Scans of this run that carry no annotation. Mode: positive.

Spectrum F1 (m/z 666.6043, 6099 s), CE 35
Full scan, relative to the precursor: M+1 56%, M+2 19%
Masse 337.318, Int. 16
Masse 355.119, Int. 15
Masse 385.428, Int. 34
Masse 481.696, Int. 14
Masse 485.034, Int. 21
Masse 495.361, Int. 17
Masse 498.731, Int. 18
Masse 534.947, Int. 21
Masse 540.291, Int. 30
Masse 554.244, Int. 29
Masse 583.583, Int. 21
Masse 596.486, Int. 48
Masse 599.527, Int. 22
Masse 616.844, Int. 17
Masse 617.468, Int. 43
Masse 620.743, Int. 29
Masse 621.587, Int. 33
Masse 635.254, Int. 38
Masse 636.789, Int. 22
Masse 648.010, Int. 16
Masse 648.624, Int. 100
Masse 649.492, Int. 53

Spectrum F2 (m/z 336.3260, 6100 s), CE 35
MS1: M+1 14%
Masse 184.104, Int. 8
Masse 203.119, Int. 4
Masse 212.186, Int. 4
Masse 226.216, Int. 8
Masse 235.254, Int. 7
Masse 252.246, Int. 4
Masse 254.125, Int. 8
Masse 266.261, Int. 4
Masse 277.199, Int. 7
Masse 280.077, Int. 5
Masse 301.375, Int. 100

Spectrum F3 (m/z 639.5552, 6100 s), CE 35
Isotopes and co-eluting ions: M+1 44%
Masse 205.234, Int. 6
Masse 369.261, Int. 20
Masse 371.262, Int. 45
Masse 373.312, Int. 11
Masse 387.262, Int. 6
Masse 388.776, Int. 10
Masse 389.381, Int. 49
Masse 407.106, Int. 8
Masse 521.138, Int. 4
Masse 554.597, Int. 6
Masse 572.285, Int. 12
Masse 581.414, Int. 4
Masse 603.405, Int. 7
Masse 604.587, Int. 4
Masse 611.575, Int. 52
Masse 621.518, Int. 100

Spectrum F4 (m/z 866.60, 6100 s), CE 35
Masse 329.355, Int. 20
Masse 485.364, Int. 24
Masse 521.341, Int. 16
Masse 533.274, Int. 20
Masse 623.518, Int. 24
Masse 675.406, Int. 17
Masse 704.221, Int. 24
Masse 709.630, Int. 32
Masse 744.300, Int. 24
Masse 745.138, Int. 67
Masse 749.271, Int. 23
Masse 760.550, Int. 19
Masse 791.594, Int. 24
Masse 795.654, Int. 37
Masse 799.622, Int. 43
Masse 807.260, Int. 24
Masse 813.259, Int. 32
Masse 814.107, Int. 18
Masse 817.470, Int. 16
Masse 830.595, Int. 15
Masse 848.603, Int. 100
Masse 849.337, Int. 17

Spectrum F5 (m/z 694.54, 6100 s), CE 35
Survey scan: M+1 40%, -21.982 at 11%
Masse 335.417, Int. 6
Masse 367.115, Int. 7
Masse 489.363, Int. 15
Masse 491.590, Int. 5
Masse 497.505, Int. 5
Masse 505.697, Int. 9
Masse 506.380, Int. 6
Masse 511.523, Int. 9
Masse 515.519, Int. 21
Masse 521.342, Int. 8
Masse 527.374, Int. 14
Masse 529.540, Int. 65
Masse 591.502, Int. 7
Masse 609.460, Int. 44
Masse 627.433, Int. 91
Masse 641.420, Int. 8
Masse 644.874, Int. 14
Masse 645.579, Int. 25
Masse 659.422, Int. 51
Masse 663.406, Int. 100
Masse 675.896, Int. 10
Masse 676.564, Int. 43

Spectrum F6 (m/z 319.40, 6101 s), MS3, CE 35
Masse 109.020, Int. 6
Masse 137.070, Int. 6
Masse 175.080, Int. 4
Masse 203.147, Int. 4
Masse 205.207, Int. 4
Masse 207.001, Int. 5
Masse 217.045, Int. 5
Masse 223.603, Int. 4
Masse 259.409, Int. 4
Masse 301.274, Int. 100

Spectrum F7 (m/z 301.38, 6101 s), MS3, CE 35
Masse 91.987, Int. 13
Masse 121.098, Int. 10
Masse 123.005, Int. 14
Masse 133.167, Int. 7
Masse 134.958, Int. 6
Masse 137.209, Int. 7
Masse 147.086, Int. 9
Masse 148.855, Int. 15
Masse 161.212, Int. 29
Masse 162.932, Int. 5
Masse 175.085, Int. 100
Masse 189.176, Int. 47
Masse 191.094, Int. 11
Masse 203.140, Int. 13
Masse 205.255, Int. 25
Masse 217.228, Int. 14
Masse 218.813, Int. 10
Masse 219.533, Int. 7
Masse 230.520, Int. 11
Masse 231.388, Int. 35
Masse 245.417, Int. 38
Masse 273.334, Int. 6

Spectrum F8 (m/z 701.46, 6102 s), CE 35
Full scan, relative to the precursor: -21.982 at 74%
Masse 335.359, Int. 14
Masse 373.687, Int. 13
Masse 389.278, Int. 13
Masse 402.086, Int. 12
Masse 407.384, Int. 98
Masse 428.067, Int. 16
Masse 430.862, Int. 11
Masse 545.308, Int. 15
Masse 559.569, Int. 18
Masse 560.585, Int. 19
Masse 564.221, Int. 36
Masse 571.459, Int. 32
Masse 575.536, Int. 100
Masse 587.805, Int. 35
Masse 599.802, Int. 10
Masse 601.645, Int. 36
Masse 602.590, Int. 17
Masse 665.625, Int. 9
Masse 669.781, Int. 42
Masse 672.614, Int. 23
Masse 683.016, Int. 76
Masse 683.772, Int. 9

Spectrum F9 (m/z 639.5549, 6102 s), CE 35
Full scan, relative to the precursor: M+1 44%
Masse 369.285, Int. 19
Masse 371.236, Int. 29
Masse 373.406, Int. 6
Masse 387.318, Int. 6
Masse 389.196, Int. 41
Masse 406.205, Int. 6
Masse 407.010, Int. 16
Masse 571.815, Int. 6
Masse 572.624, Int. 4
Masse 607.366, Int. 4
Masse 611.618, Int. 53
Masse 621.479, Int. 100

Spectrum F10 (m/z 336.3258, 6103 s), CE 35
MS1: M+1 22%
Masse 212.262, Int. 4
Masse 301.297, Int. 31
Masse 319.273, Int. 100

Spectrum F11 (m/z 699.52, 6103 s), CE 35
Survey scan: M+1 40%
Masse 333.227, Int. 30
Masse 334.364, Int. 29
Masse 343.164, Int. 22
Masse 349.345, Int. 31
Masse 389.206, Int. 57
Masse 441.452, Int. 36
Masse 442.489, Int. 29
Masse 527.472, Int. 29
Masse 545.469, Int. 24
Masse 546.581, Int. 35
Masse 628.683, Int. 28
Masse 631.572, Int. 25
Masse 632.456, Int. 43
Masse 645.271, Int. 29
Masse 646.439, Int. 59
Masse 663.131, Int. 28
Masse 664.517, Int. 22
Masse 671.506, Int. 26
Masse 672.681, Int. 23
Masse 680.756, Int. 23
Masse 681.508, Int. 100
Masse 682.613, Int. 38

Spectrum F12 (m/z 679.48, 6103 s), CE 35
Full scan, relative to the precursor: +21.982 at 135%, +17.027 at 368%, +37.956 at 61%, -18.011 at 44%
Masse 275.339, Int. 5
Masse 505.550, Int. 5
Masse 517.425, Int. 100
Masse 531.387, Int. 11
Masse 545.474, Int. 7
Masse 625.710, Int. 9
Masse 626.669, Int. 6
Masse 632.375, Int. 5
Masse 643.457, Int. 39
Masse 660.169, Int. 5
Masse 661.364, Int. 50
Masse 662.360, Int. 17

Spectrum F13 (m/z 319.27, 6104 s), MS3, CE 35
Masse 147.118, Int. 7
Masse 151.044, Int. 5
Masse 161.041, Int. 5
Masse 165.145, Int. 4
Masse 175.146, Int. 5
Masse 203.238, Int. 8
Masse 220.896, Int. 4
Masse 223.134, Int. 5
Masse 247.272, Int. 7
Masse 300.775, Int. 10
Masse 301.403, Int. 100

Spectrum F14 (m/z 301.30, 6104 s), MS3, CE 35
Masse 90.842, Int. 10
Masse 120.794, Int. 11
Masse 133.038, Int. 36
Masse 147.209, Int. 18
Masse 149.316, Int. 6
Masse 151.090, Int. 14
Masse 161.334, Int. 21
Masse 162.951, Int. 44
Masse 164.644, Int. 11
Masse 175.041, Int. 39
Masse 179.049, Int. 8
Masse 189.093, Int. 43
Masse 191.062, Int. 21
Masse 205.243, Int. 7
Masse 207.400, Int. 15
Masse 217.291, Int. 51
Masse 219.127, Int. 100
Masse 232.972, Int. 12
Masse 245.262, Int. 60

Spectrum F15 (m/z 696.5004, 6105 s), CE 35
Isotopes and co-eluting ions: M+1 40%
Masse 268.127, Int. 14
Masse 269.311, Int. 32
Masse 277.340, Int. 11
Masse 333.279, Int. 56
Masse 385.383, Int. 86
Masse 389.165, Int. 17
Masse 409.177, Int. 20
Masse 441.464, Int. 34
Masse 453.282, Int. 18
Masse 545.334, Int. 23
Masse 560.629, Int. 18
Masse 562.395, Int. 20
Masse 563.494, Int. 11
Masse 627.236, Int. 76
Masse 630.361, Int. 33
Masse 631.630, Int. 33
Masse 645.425, Int. 100
Masse 663.349, Int. 46
Masse 669.795, Int. 11
Masse 679.749, Int. 17
Masse 680.941, Int. 30
Masse 681.729, Int. 18

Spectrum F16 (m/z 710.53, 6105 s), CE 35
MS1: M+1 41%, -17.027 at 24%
Masse 277.267, Int. 6
Masse 293.277, Int. 12
Masse 294.187, Int. 6
Masse 367.382, Int. 16
Masse 383.414, Int. 21
Masse 505.385, Int. 20
Masse 521.344, Int. 100
Masse 531.544, Int. 6
Masse 535.438, Int. 17
Masse 543.361, Int. 33
Masse 561.367, Int. 68
Masse 625.451, Int. 26
Masse 629.533, Int. 8
Masse 643.468, Int. 64
Masse 657.670, Int. 10
Masse 660.406, Int. 35
Masse 661.532, Int. 79
Masse 675.439, Int. 67
Masse 678.923, Int. 12
Masse 679.538, Int. 15
Masse 692.566, Int. 9
Masse 693.471, Int. 28

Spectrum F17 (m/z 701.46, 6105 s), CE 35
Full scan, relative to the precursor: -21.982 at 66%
Masse 317.311, Int. 11
Masse 333.209, Int. 6
Masse 335.250, Int. 8
Masse 351.311, Int. 27
Masse 373.428, Int. 12
Masse 389.280, Int. 22
Masse 390.386, Int. 11
Masse 391.405, Int. 11
Masse 407.245, Int. 27
Masse 545.446, Int. 15
Masse 559.487, Int. 6
Masse 571.454, Int. 16
Masse 575.539, Int. 100
Masse 576.589, Int. 11
Masse 587.532, Int. 30
Masse 601.610, Int. 38
Masse 617.540, Int. 11
Masse 665.675, Int. 12
Masse 673.579, Int. 22
Masse 682.262, Int. 7
Masse 683.413, Int. 28
Masse 684.415, Int. 18

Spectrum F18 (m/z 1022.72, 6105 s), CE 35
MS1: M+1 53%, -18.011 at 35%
Masse 304.097, Int. 47
Masse 681.433, Int. 100
Masse 714.534, Int. 82
Masse 812.361, Int. 46
Masse 823.469, Int. 46
Masse 832.688, Int. 43
Masse 880.616, Int. 91
Masse 890.106, Int. 94
Masse 1004.364, Int. 53
Masse 1006.857, Int. 34

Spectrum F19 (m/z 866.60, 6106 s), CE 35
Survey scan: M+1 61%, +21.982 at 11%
Masse 331.249, Int. 25
Masse 543.578, Int. 16
Masse 559.294, Int. 24
Masse 589.509, Int. 17
Masse 614.650, Int. 15
Masse 641.527, Int. 14
Masse 659.386, Int. 46
Masse 673.423, Int. 28
Masse 685.961, Int. 15
Masse 694.687, Int. 16
Masse 699.551, Int. 15
Masse 713.387, Int. 49
Masse 744.779, Int. 16
Masse 766.353, Int. 17
Masse 781.357, Int. 19
Masse 806.973, Int. 15
Masse 813.753, Int. 46
Masse 816.713, Int. 17
Masse 817.410, Int. 30
Masse 831.498, Int. 26
Masse 848.719, Int. 100
Masse 849.584, Int. 48

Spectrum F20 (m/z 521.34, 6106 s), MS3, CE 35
Masse 275.202, Int. 6
Masse 293.293, Int. 100
Masse 349.283, Int. 7

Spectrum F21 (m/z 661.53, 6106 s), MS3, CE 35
Masse 212.735, Int. 17
Masse 259.306, Int. 15
Masse 275.372, Int. 43
Masse 277.392, Int. 45
Masse 293.219, Int. 18
Masse 295.354, Int. 13
Masse 331.272, Int. 16
Masse 337.231, Int. 17
Masse 351.310, Int. 53
Masse 367.104, Int. 27
Masse 473.502, Int. 33
Masse 505.232, Int. 20
Masse 531.471, Int. 23
Masse 533.658, Int. 18
Masse 543.055, Int. 48
Masse 561.439, Int. 49
Masse 563.291, Int. 13
Masse 587.308, Int. 26
Masse 625.568, Int. 52
Masse 632.597, Int. 18
Masse 633.831, Int. 25
Masse 643.503, Int. 100

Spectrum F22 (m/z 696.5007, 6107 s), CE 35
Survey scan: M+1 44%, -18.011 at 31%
Masse 253.083, Int. 14
Masse 333.261, Int. 23
Masse 385.351, Int. 68
Masse 389.210, Int. 16
Masse 441.296, Int. 58
Masse 442.426, Int. 14
Masse 529.738, Int. 15
Masse 545.657, Int. 15
Masse 547.531, Int. 17
Masse 562.583, Int. 18
Masse 563.613, Int. 26
Masse 627.520, Int. 33
Masse 630.288, Int. 28
Masse 631.462, Int. 37
Masse 644.830, Int. 16
Masse 645.630, Int. 100
Masse 662.715, Int. 17
Masse 663.570, Int. 46
Masse 671.367, Int. 17
Masse 679.583, Int. 42
Masse 680.493, Int. 21
Masse 681.554, Int. 30

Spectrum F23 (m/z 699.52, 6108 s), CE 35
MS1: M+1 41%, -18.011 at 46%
Masse 333.335, Int. 92
Masse 382.207, Int. 25
Masse 383.292, Int. 42
Masse 385.380, Int. 34
Masse 389.358, Int. 85
Masse 405.288, Int. 25
Masse 453.501, Int. 27
Masse 527.491, Int. 35
Masse 545.517, Int. 38
Masse 613.854, Int. 44
Masse 627.548, Int. 33
Masse 628.675, Int. 32
Masse 630.936, Int. 29
Masse 632.341, Int. 37
Masse 645.775, Int. 87
Masse 646.502, Int. 32
Masse 664.360, Int. 74
Masse 671.466, Int. 62
Masse 672.643, Int. 54
Masse 680.622, Int. 36
Masse 681.410, Int. 100
Masse 682.385, Int. 42

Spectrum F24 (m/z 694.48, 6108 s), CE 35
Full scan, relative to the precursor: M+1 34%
Masse 367.317, Int. 9
Masse 489.396, Int. 9
Masse 506.552, Int. 6
Masse 515.479, Int. 6
Masse 521.240, Int. 10
Masse 522.417, Int. 9
Masse 529.392, Int. 28
Masse 559.524, Int. 7
Masse 607.285, Int. 7
Masse 609.528, Int. 30
Masse 626.610, Int. 23
Masse 627.503, Int. 74
Masse 641.429, Int. 16
Masse 644.607, Int. 11
Masse 645.485, Int. 32
Masse 658.487, Int. 8
Masse 659.612, Int. 85
Masse 662.716, Int. 10
Masse 663.526, Int. 100
Masse 675.395, Int. 14
Masse 676.386, Int. 12
Masse 677.331, Int. 12

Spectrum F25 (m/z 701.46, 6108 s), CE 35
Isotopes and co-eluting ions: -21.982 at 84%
Masse 267.891, Int. 11
Masse 317.316, Int. 15
Masse 369.297, Int. 10
Masse 389.413, Int. 27
Masse 390.241, Int. 10
Masse 391.414, Int. 29
Masse 405.260, Int. 12
Masse 409.370, Int. 11
Masse 509.521, Int. 13
Masse 519.432, Int. 11
Masse 545.517, Int. 24
Masse 571.533, Int. 33
Masse 575.422, Int. 100
Masse 576.638, Int. 13
Masse 583.177, Int. 13
Masse 587.438, Int. 22
Masse 588.693, Int. 14
Masse 601.611, Int. 50
Masse 617.678, Int. 9
Masse 673.375, Int. 18
Masse 683.446, Int. 51
Masse 684.138, Int. 9

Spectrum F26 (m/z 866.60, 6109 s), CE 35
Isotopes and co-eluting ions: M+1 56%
Masse 262.131, Int. 13
Masse 405.354, Int. 12
Masse 416.423, Int. 12
Masse 504.533, Int. 15
Masse 519.372, Int. 28
Masse 536.510, Int. 19
Masse 623.308, Int. 14
Masse 659.627, Int. 13
Masse 695.661, Int. 20
Masse 699.370, Int. 13
Masse 743.463, Int. 12
Masse 744.223, Int. 16
Masse 781.467, Int. 22
Masse 782.077, Int. 15
Masse 799.163, Int. 100
Masse 807.472, Int. 33
Masse 813.418, Int. 33
Masse 830.322, Int. 13
Masse 831.561, Int. 19
Masse 847.798, Int. 17
Masse 848.681, Int. 63
Masse 849.428, Int. 55

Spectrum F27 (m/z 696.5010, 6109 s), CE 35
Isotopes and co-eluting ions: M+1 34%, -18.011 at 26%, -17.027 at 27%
Masse 269.275, Int. 16
Masse 369.320, Int. 19
Masse 385.244, Int. 61
Masse 389.201, Int. 32
Masse 422.374, Int. 20
Masse 433.039, Int. 14
Masse 441.432, Int. 42
Masse 493.112, Int. 18
Masse 499.509, Int. 15
Masse 529.192, Int. 14
Masse 545.410, Int. 40
Masse 584.492, Int. 16
Masse 609.670, Int. 16
Masse 613.543, Int. 19
Masse 627.607, Int. 50
Masse 631.512, Int. 72
Masse 638.248, Int. 16
Masse 644.928, Int. 14
Masse 645.622, Int. 100
Masse 663.391, Int. 72
Masse 680.565, Int. 28
Masse 681.518, Int. 46

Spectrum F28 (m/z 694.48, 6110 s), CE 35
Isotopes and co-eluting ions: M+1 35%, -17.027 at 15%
Masse 293.253, Int. 9
Masse 313.138, Int. 17
Masse 351.315, Int. 7
Masse 437.721, Int. 9
Masse 489.573, Int. 21
Masse 503.425, Int. 10
Masse 505.588, Int. 20
Masse 507.430, Int. 8
Masse 529.590, Int. 37
Masse 545.519, Int. 10
Masse 608.739, Int. 10
Masse 609.548, Int. 46
Masse 627.292, Int. 94
Masse 634.184, Int. 11
Masse 641.445, Int. 34
Masse 644.513, Int. 17
Masse 645.442, Int. 35
Masse 646.144, Int. 8
Masse 659.499, Int. 100
Masse 663.536, Int. 100
Masse 676.125, Int. 27
Masse 676.882, Int. 12

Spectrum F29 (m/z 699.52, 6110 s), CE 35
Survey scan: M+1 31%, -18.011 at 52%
Masse 333.259, Int. 92
Masse 349.292, Int. 21
Masse 385.418, Int. 38
Masse 389.442, Int. 100
Masse 527.486, Int. 35
Masse 536.546, Int. 21
Masse 545.311, Int. 54
Masse 563.624, Int. 25
Masse 599.453, Int. 22
Masse 627.551, Int. 25
Masse 631.732, Int. 44
Masse 645.794, Int. 59
Masse 646.631, Int. 53
Masse 649.714, Int. 22
Masse 653.628, Int. 31
Masse 663.363, Int. 59
Masse 664.355, Int. 31
Masse 671.716, Int. 35
Masse 672.702, Int. 35
Masse 680.693, Int. 98
Masse 681.517, Int. 84
Masse 682.293, Int. 55

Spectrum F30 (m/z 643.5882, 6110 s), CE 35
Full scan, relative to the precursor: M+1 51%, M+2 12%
Masse 409.377, Int. 6
Masse 481.318, Int. 7
Masse 492.100, Int. 6
Masse 536.086, Int. 5
Masse 573.445, Int. 10
Masse 607.611, Int. 14
Masse 625.424, Int. 100
Masse 626.545, Int. 19

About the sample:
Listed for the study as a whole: food metagenome, blank sample
MS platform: LTQ-FT (Thermo Fisher Scientific)
Run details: organism: food metagenome; food: Tofu
Study: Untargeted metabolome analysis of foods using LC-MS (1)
